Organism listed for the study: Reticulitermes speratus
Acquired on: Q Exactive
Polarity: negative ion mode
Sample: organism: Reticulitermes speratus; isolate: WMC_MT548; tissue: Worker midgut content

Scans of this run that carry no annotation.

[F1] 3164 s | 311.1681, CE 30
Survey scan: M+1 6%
66.0408, 50
103.9189, 81
163.0674, 63
183.0107, 71
311.1681, 1000

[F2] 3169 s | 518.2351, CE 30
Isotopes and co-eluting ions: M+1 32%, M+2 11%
92.9393, 218
127.8725, 186
162.9510, 253
174.1775, 199
230.7613, 248
340.0234, 230
385.2582, 721
415.2339, 1000
416.2358, 256
429.2470, 643
442.7162, 252
473.2377, 532
518.2300, 273

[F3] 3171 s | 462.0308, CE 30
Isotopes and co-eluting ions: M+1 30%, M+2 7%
81.0450, 130
196.1081, 141
261.8897, 345
303.9366, 320
308.9561, 158
345.9834, 443
388.0293, 1000
406.0427, 314

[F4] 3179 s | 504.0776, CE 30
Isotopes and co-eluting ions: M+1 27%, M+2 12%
51.0559, 136
102.9469, 243
146.9372, 412
190.9275, 363
241.2104, 160
261.8903, 385
345.9828, 556
369.0131, 285
388.0299, 350
396.8365, 227
430.0747, 1000
448.0848, 612

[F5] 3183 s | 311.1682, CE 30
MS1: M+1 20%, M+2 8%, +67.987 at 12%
103.9186, 78
174.9554, 61
183.0111, 65
241.7757, 55
258.9122, 57
311.1680, 1000

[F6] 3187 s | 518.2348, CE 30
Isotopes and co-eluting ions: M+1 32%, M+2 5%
165.8795, 174
171.1113, 194
204.2184, 174
254.8099, 221
377.4033, 205
385.2569, 538
415.2326, 1000
416.2408, 281
429.2468, 737
473.2394, 426
493.1602, 206
495.4351, 187
518.2363, 362

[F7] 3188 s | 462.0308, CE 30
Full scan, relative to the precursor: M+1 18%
55.9545, 125
117.9858, 156
261.8906, 439
303.9362, 265
310.9750, 196
345.9819, 426
353.0219, 185
370.0193, 203
376.2401, 162
388.0302, 1000
406.0392, 425

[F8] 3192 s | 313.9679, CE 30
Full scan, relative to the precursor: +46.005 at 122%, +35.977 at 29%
56.2121, 276
58.5116, 250
61.9869, 332
67.3655, 250
71.1176, 288
86.4446, 274
88.3443, 323
91.5735, 1000
165.0724, 397
244.9328, 375

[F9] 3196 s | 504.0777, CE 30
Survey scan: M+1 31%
72.9628, 139
102.9471, 206
146.9370, 787
190.9285, 254
226.8402, 197
261.8902, 352
303.9380, 188
345.9826, 526
353.0172, 248
388.0302, 605
430.0757, 1000
448.0863, 494
473.5402, 186
489.7740, 174

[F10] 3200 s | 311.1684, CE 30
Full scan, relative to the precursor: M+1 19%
93.8880, 60
183.0102, 77
195.8866, 64
311.1680, 1000

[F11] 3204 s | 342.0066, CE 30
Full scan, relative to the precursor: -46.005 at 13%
61.0433, 84
65.9915, 85
89.9632, 84
102.9471, 518
103.9188, 147
136.9084, 268
146.9371, 1000
166.9100, 141
181.8968, 160
183.9115, 442
190.9274, 259
207.0624, 191
223.0579, 385
225.9591, 215
239.0529, 178
251.0532, 516
267.0486, 404
268.0504, 135
295.0421, 712
296.0449, 213
313.0542, 918
314.0562, 284

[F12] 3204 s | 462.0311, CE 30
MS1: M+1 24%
51.0403, 121
75.0539, 133
243.8793, 148
261.8896, 368
303.9361, 206
326.9638, 173
345.9835, 493
369.0143, 176
388.0310, 1000
406.0426, 239

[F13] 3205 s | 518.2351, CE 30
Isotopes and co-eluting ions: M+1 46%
94.8810, 237
139.0904, 291
345.3991, 298
385.2584, 917
415.2315, 1000
416.2347, 439
429.2471, 884
467.8251, 286
473.2364, 747
518.2309, 614

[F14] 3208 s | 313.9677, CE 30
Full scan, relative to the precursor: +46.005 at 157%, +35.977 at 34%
125.0150, 569
145.9313, 483
170.0854, 589
206.8190, 567
244.9336, 619
267.0492, 1000

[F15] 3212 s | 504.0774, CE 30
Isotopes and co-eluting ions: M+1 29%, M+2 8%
56.0761, 133
83.0664, 174
96.8798, 158
146.9368, 784
190.9282, 347
209.8444, 202
345.9846, 338
388.0302, 573
430.0785, 1000
448.0859, 520

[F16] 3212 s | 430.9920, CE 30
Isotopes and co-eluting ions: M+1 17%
139.0052, 678
230.9858, 1000
310.2551, 760
338.9985, 657

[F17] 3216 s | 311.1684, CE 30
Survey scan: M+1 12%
56.2818, 44
68.8949, 48
73.6734, 58
91.5744, 111
183.0110, 81
216.3366, 55
311.1681, 1000

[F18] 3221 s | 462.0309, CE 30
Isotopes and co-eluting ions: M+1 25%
96.1107, 154
98.0264, 166
199.9827, 187
233.9040, 190
261.8900, 456
303.9358, 358
345.9832, 531
370.0187, 235
388.0313, 1000
389.0307, 217
406.0390, 239

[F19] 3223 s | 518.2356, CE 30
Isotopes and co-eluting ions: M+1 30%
298.9505, 247
385.2585, 855
415.2307, 1000
416.2361, 233
429.2462, 644
473.2381, 553

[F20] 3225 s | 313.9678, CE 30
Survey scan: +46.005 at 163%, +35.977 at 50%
57.0463, 375
61.9868, 1000
204.2085, 488
267.0487, 889
270.9436, 506

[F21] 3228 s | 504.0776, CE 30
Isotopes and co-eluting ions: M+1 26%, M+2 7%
102.9472, 390
146.9372, 797
190.9265, 310
261.8911, 332
284.9153, 203
303.9363, 251
312.9842, 231
345.9837, 528
361.7730, 195
369.0104, 304
388.0299, 594
390.2793, 199
430.0749, 1000
448.0866, 517
459.2512, 214
486.1052, 197

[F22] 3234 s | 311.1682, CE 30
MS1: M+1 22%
183.0108, 132
198.0395, 50
230.9620, 59
311.1683, 1000

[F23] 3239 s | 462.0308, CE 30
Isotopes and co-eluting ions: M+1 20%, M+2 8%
93.9095, 132
157.9327, 127
174.8223, 122
189.9147, 130
241.8639, 188
259.8734, 142
261.8902, 533
262.8885, 144
293.8398, 152
303.9366, 365
345.9824, 324
369.0129, 183
388.0316, 1000
406.0411, 323

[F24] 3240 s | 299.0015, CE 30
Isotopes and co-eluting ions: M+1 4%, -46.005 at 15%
85.0948, 73
85.9557, 68
99.9239, 79
103.9182, 78
115.9191, 158
144.9208, 111
147.8312, 85
165.0147, 208
166.9096, 99
181.0106, 264
183.9116, 259
187.9407, 278
197.0054, 121
209.0053, 504
225.0004, 649
231.9295, 79
241.1475, 78
252.7698, 76
252.9958, 1000
271.0060, 552

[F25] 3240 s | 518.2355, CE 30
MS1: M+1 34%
61.9869, 233
79.9377, 142
267.9563, 208
324.8414, 175
375.4536, 153
385.2570, 638
386.2573, 216
408.7577, 180
415.2317, 1000
416.2386, 224
429.2480, 408
473.2366, 581
518.2363, 325

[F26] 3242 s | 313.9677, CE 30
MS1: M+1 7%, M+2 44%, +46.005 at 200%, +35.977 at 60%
52.7247, 254
55.2538, 287
61.9871, 289
88.4806, 291
91.5764, 1000
267.0474, 545

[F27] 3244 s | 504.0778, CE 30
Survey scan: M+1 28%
102.9471, 287
146.9373, 481
164.1621, 144
190.9271, 169
261.8909, 306
303.9384, 258
345.9852, 278
369.0110, 224
388.0294, 238
430.0772, 1000
448.0882, 357

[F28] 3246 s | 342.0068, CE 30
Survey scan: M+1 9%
102.9473, 508
103.9187, 173
136.9085, 255
138.9047, 165
146.9372, 1000
166.9090, 114
174.9557, 107
181.8959, 301
183.9122, 623
190.9263, 216
207.0629, 212
208.8379, 120
223.0579, 361
225.9590, 230
239.0516, 170
251.0528, 411
252.0546, 188
267.0483, 459
295.0422, 536
296.0432, 195
313.0528, 717
314.0562, 202

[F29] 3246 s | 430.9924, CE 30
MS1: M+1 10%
107.1471, 667
139.0056, 1000
143.1283, 716
199.2159, 623
230.9860, 824
398.8687, 840

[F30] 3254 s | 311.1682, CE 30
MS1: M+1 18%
54.0575, 53
103.9186, 60
183.0107, 85
272.7251, 56
311.1676, 1000

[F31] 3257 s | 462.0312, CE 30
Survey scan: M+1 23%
98.0093, 143
100.9311, 120
214.0521, 133
261.8895, 321
284.1328, 135
303.9352, 321
310.9697, 224
345.9822, 575
369.0130, 196
388.0309, 1000
389.0291, 261
406.0403, 312

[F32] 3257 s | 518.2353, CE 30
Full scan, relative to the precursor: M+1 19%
385.2573, 670
415.2303, 1000
416.2369, 429
429.2462, 438
473.2343, 580
518.2355, 406

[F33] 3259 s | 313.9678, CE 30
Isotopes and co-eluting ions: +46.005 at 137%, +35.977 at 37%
61.9867, 621
94.8883, 473
166.0784, 559
223.0591, 636
244.9336, 848
267.0493, 1000

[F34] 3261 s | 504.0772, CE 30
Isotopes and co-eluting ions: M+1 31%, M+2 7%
50.0690, 101
50.9519, 93
97.9661, 119
102.9473, 184
146.9373, 579
190.9263, 212
303.9362, 283
312.9859, 195
345.9828, 435
388.0287, 448
430.0763, 1000
431.0794, 213
448.0864, 424
484.1588, 137
484.6631, 194

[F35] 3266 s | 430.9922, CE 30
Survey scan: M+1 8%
91.9381, 677
139.0051, 1000
208.0779, 800
230.9844, 985
376.1080, 876

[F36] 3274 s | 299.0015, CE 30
61.9871, 82
99.9241, 171
103.9187, 130
115.9190, 173
144.9219, 126
165.0153, 131
166.1453, 86
181.0099, 419
183.9119, 224
187.9403, 309
197.0065, 184
209.0053, 537
225.0005, 736
252.9964, 1000
271.0061, 706

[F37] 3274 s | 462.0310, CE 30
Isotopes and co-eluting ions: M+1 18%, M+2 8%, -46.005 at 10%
111.9656, 146
244.2297, 158
255.9906, 150
261.8900, 423
265.2189, 153
270.9367, 156
290.0752, 139
303.9362, 310
310.9688, 162
328.0375, 147
345.9830, 512
388.0308, 1000
389.0368, 173
406.0396, 532

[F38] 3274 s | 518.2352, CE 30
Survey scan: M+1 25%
82.0333, 219
120.1338, 226
196.1671, 257
385.2557, 506
415.2314, 1000
416.2356, 470
429.2461, 857
473.2372, 820
474.2395, 283
518.2317, 364

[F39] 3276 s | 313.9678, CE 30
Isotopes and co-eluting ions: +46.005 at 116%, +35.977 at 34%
244.9326, 1000
267.0493, 606
310.1176, 554

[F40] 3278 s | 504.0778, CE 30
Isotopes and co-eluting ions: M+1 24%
102.9474, 197
124.9309, 137
146.9368, 541
243.8778, 192
261.8902, 248
303.9360, 291
328.9835, 188
345.9849, 299
388.0298, 301
430.0733, 1000
431.0739, 223
448.0856, 278

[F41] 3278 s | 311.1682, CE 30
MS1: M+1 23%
115.9193, 61
121.9417, 59
183.0110, 81
258.3008, 63
311.1676, 1000

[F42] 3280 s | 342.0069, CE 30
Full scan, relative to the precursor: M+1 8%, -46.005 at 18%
102.9472, 497
103.9187, 203
136.9081, 315
138.9052, 204
146.9369, 916
181.8969, 293
183.9122, 529
190.9278, 289
207.0634, 193
208.8382, 119
223.0584, 361
224.0607, 134
225.0021, 129
225.9593, 121
239.0533, 178
251.0529, 464
252.0558, 187
267.0486, 358
295.0436, 739
296.0461, 147
313.0535, 1000
314.0554, 223

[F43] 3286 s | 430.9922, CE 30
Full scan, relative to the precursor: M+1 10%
61.0185, 680
126.0255, 763
126.0346, 836
152.1072, 590
162.8618, 634
167.0365, 663
230.9855, 1000
397.0341, 743

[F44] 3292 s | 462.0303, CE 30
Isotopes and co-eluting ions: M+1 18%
154.1250, 127
241.8648, 140
261.8902, 362
303.9367, 332
345.9828, 481
368.0789, 142
369.0113, 144
388.0306, 1000
389.0351, 214
406.0400, 388

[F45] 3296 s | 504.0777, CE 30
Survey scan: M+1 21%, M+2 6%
102.9467, 203
103.9185, 166
146.9368, 827
190.9260, 268
258.8279, 168
261.8905, 222
303.9362, 180
312.9873, 212
345.9840, 521
388.0292, 421
430.0783, 1000
431.0761, 236
448.0860, 463
449.0915, 212
490.1318, 222

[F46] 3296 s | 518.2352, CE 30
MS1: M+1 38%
52.0374, 157
68.0939, 156
156.8928, 179
167.0878, 211
252.2750, 196
385.2574, 548
415.2311, 1000
416.2365, 224
429.2483, 426
473.2349, 500
505.1704, 218
518.2343, 493

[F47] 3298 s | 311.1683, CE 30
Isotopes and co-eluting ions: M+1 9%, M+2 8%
67.0401, 41
183.0103, 96
185.7747, 49
204.1310, 62
307.3206, 66
311.1679, 1000

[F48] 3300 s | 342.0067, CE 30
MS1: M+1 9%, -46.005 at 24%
102.9471, 364
103.9187, 198
136.9083, 181
146.9371, 704
148.8978, 117
174.9546, 184
181.8951, 184
183.9116, 463
190.9265, 225
207.0626, 302
223.0581, 375
225.0005, 130
225.9590, 133
239.0522, 132
251.0530, 462
252.0532, 108
267.0484, 298
295.0422, 842
296.0471, 162
305.8065, 111
313.0534, 1000
314.0537, 129

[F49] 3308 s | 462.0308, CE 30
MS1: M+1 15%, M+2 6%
91.0236, 117
119.9208, 116
261.8905, 406
270.9390, 160
303.9364, 291
326.9640, 144
345.9845, 620
369.0112, 177
388.0301, 1000
406.0388, 333

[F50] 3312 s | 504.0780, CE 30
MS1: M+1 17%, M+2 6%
102.9474, 222
146.9370, 528
190.9274, 281
261.8898, 243
303.9376, 158
345.9828, 291
388.0303, 515
430.0773, 1000
448.0879, 478
463.4422, 147

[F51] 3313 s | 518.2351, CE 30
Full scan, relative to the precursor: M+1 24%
52.9135, 216
105.9136, 197
162.9503, 229
385.2569, 602
415.2317, 882
416.2269, 225
429.2498, 1000
473.2368, 683
518.2333, 586

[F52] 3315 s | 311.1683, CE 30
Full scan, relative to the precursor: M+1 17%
88.0771, 51
119.0746, 57
167.9947, 56
183.0106, 112
311.1681, 1000

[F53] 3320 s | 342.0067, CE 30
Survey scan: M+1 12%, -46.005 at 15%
61.9871, 114
87.1013, 94
102.9470, 419
103.9188, 217
115.0746, 118
136.9082, 199
138.9051, 176
146.9371, 1000
181.8959, 237
183.9119, 595
190.9274, 207
207.0635, 187
223.0582, 415
225.0017, 165
239.0532, 191
240.0575, 116
251.0542, 480
267.0476, 464
295.0437, 903
296.0437, 126
313.0536, 985
314.0557, 292

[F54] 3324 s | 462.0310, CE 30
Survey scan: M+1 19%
51.0446, 106
59.0845, 110
261.8900, 281
293.8653, 127
303.9377, 278
310.9698, 148
331.0174, 177
345.9834, 420
369.0117, 133
370.0121, 166
371.0248, 145
388.0293, 1000
406.0398, 294
436.4923, 153

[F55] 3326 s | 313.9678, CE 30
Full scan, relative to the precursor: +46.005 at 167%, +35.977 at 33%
61.9869, 729
68.9992, 399
138.0317, 495
171.1399, 499
244.9327, 1000
267.0480, 965

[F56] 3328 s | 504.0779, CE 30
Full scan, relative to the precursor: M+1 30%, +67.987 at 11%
61.0463, 150
65.9023, 149
102.9468, 208
146.9372, 757
190.9276, 412
261.8906, 378
303.9370, 301
312.9840, 179
345.9834, 606
353.0199, 162
357.8313, 192
388.0281, 489
394.1761, 158
430.0788, 1000
431.0792, 222
448.0868, 505

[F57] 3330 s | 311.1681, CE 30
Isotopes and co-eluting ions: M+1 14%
158.9744, 91
243.2884, 54
297.8776, 69
311.1676, 1000

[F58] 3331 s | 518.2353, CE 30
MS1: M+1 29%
290.2155, 191
385.2578, 665
386.2574, 292
393.4649, 226
415.2325, 1000
429.1569, 209
429.2474, 733
473.2342, 581
474.2402, 204
518.2342, 307

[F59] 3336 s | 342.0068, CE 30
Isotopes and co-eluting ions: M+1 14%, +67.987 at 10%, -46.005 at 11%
61.9871, 116
102.9474, 614
103.9186, 192
136.9083, 382
138.9049, 103
146.9372, 850
164.9310, 125
181.8966, 259
183.9116, 696
190.9266, 261
207.0620, 203
223.0587, 360
239.0533, 163
251.0528, 603
266.8091, 107
267.0475, 533
268.0510, 158
295.0424, 1000
296.0444, 333
297.0465, 133
313.0539, 953
314.0562, 215

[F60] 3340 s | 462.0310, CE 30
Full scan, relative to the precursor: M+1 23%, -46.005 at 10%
63.0333, 102
82.0581, 155
138.8207, 121
149.1548, 126
185.0542, 132
261.8896, 245
303.9374, 309
345.9826, 365
388.0303, 1000
406.0415, 387

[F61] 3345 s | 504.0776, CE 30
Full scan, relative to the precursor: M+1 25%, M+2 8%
102.9472, 439
111.8665, 188
146.1810, 162
146.9370, 747
169.8050, 190
175.1803, 200
190.9268, 529
261.8904, 250
345.9842, 457
388.0309, 513
430.0775, 1000
431.0775, 341
448.0877, 865
476.0805, 215

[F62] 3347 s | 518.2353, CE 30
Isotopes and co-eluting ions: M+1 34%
205.9748, 152
374.1950, 165
385.2575, 645
415.2324, 1000
416.2359, 345
429.2469, 484
473.2405, 400
518.2343, 336

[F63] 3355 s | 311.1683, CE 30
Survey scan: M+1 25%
94.1182, 52
115.9191, 89
183.0119, 86
311.1678, 1000
